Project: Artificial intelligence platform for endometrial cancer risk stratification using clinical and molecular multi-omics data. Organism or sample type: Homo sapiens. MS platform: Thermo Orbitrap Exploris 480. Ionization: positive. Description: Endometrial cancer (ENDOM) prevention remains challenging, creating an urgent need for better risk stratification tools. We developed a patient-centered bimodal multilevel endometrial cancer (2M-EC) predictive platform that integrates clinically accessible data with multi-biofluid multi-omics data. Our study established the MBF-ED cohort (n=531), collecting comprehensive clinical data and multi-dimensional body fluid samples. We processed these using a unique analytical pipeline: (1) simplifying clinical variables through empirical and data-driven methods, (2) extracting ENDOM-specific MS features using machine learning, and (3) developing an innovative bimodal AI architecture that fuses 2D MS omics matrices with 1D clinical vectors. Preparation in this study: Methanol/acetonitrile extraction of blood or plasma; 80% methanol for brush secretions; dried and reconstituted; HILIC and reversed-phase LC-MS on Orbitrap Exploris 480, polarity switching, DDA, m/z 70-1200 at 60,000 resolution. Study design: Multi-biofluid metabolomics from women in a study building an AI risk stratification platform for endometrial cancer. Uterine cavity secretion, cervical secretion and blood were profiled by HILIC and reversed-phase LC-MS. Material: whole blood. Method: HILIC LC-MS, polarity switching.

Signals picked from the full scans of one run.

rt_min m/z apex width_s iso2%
0.62 533.344 1.7e6 3 -
0.62 327.201 1.6e6 3 -
0.62 219.113 1.4e6 3 -
0.62 517.371 1.3e6 3 -
0.62 471.379 1.2e6 3 -
0.62 264.047 1.2e6 5 -
0.62 285.221 1.0e6 7 -
0.62 417.249 1.0e6 3 -
0.62 242.175 9.9e5 5 -
0.62 97.076 9.7e5 4 -
0.62 439.425 6.7e5 3 -
0.62 442.317 5.7e5 3 -
0.63 484.384 4.5e6 3 -
0.63 567.446 3.9e6 2 -
0.63 598.488 3.3e6 3 -
0.63 553.431 2.7e6 3 -
0.63 251.186 2.2e6 4 -
0.63 227.175 1.5e6 4 -
0.63 279.078 1.5e6 5 -
0.63 612.503 1.2e6 3 -
0.63 269.129 9.8e5 5 -
0.63 309.226 8.2e5 3 -
0.63 193.133 7.8e5 5 -
0.64 166.050 4.1e6 4 -
0.64 456.353 3.6e6 2 -
0.64 247.054 2.7e6 4 -
0.64 182.118 1.7e6 4 -
0.64 94.065 1.6e6 3 -
0.64 136.076 1.6e6 3 -
0.64 534.286 1.3e6 3 -
0.64 80.050 1.3e6 5 -
0.64 371.228 1.2e6 3 -
0.64 177.102 1.1e6 3 -
0.64 187.086 8.7e5 4 -
0.64 613.291 8.4e5 4 -
0.64 454.353 6.8e5 4 -
0.65 528.410 4.8e6 3 -
0.65 243.207 4.4e6 4 -
0.65 642.514 3.8e6 3 -
0.65 344.316 3.0e6 3 -
0.65 577.371 2.5e6 3 -
0.65 194.117 2.5e6 5 -
0.65 561.397 2.2e6 3 -
0.65 180.175 2.0e6 4 -
0.65 634.452 1.9e6 3 -
0.65 361.201 1.7e6 3 -
0.65 366.300 1.6e6 3 -
0.65 403.320 1.6e6 3 -
0.65 417.373 1.3e6 7 -
0.65 460.353 1.2e6 3 -
0.65 331.129 1.2e6 3 -
0.65 162.055 1.1e6 4 -
0.65 386.326 1.0e6 3 -
0.65 434.373 9.4e5 7 -
0.65 298.028 7.5e5 5 -
0.65 151.112 4.7e5 5 -
0.66 677.545 5.8e6 2 -
0.66 586.452 5.7e6 3 -
0.66 281.227 5.5e6 3 -
0.66 303.232 5.0e6 6 -
0.66 476.264 4.6e6 3 -
0.66 621.397 4.0e6 3 -
0.66 210.185 3.6e6 6 -
0.66 409.343 3.1e6 3 -
0.66 407.156 3.0e6 3 -
0.66 239.198 2.9e6 3 -
0.66 377.152 2.5e6 3 -
0.66 205.097 2.0e6 4 -
0.66 308.222 2.0e6 3 -
0.66 133.065 1.7e6 4 -
0.66 168.175 1.4e6 2 -
0.66 597.457 1.4e6 3 -
0.66 302.139 1.3e6 4 -
0.66 188.070 1.3e6 4 -
0.66 335.123 1.1e6 7 -
0.66 407.352 1.0e6 7 -
0.66 172.133 9.3e5 3 -
0.66 453.188 8.9e5 3 -
0.66 364.284 8.2e5 5 -
0.66 279.123 7.3e5 6 -
0.66 416.361 6.8e5 3 -
0.66 503.411 6.6e5 5 -
0.66 467.373 5.7e5 7 -
0.66 413.134 5.6e5 3 -
0.66 287.139 5.6e5 4 -
0.66 432.355 4.8e5 5 -
0.67 288.290 5.5e6 3 -
0.67 203.081 4.5e6 3 -
0.67 572.437 4.3e6 3 -
0.67 156.138 4.0e6 4 -
0.67 297.133 3.8e6 3 -
0.67 618.509 3.6e6 2 -
0.67 136.062 3.5e6 5 -
0.67 686.541 3.3e6 3 -
0.67 500.378 3.2e6 3 -
0.67 198.149 3.0e6 4 -
0.67 450.369 2.4e6 3 -
0.67 221.092 2.4e6 4 -
0.67 271.238 2.3e6 3 -
0.67 678.478 2.2e6 3 -
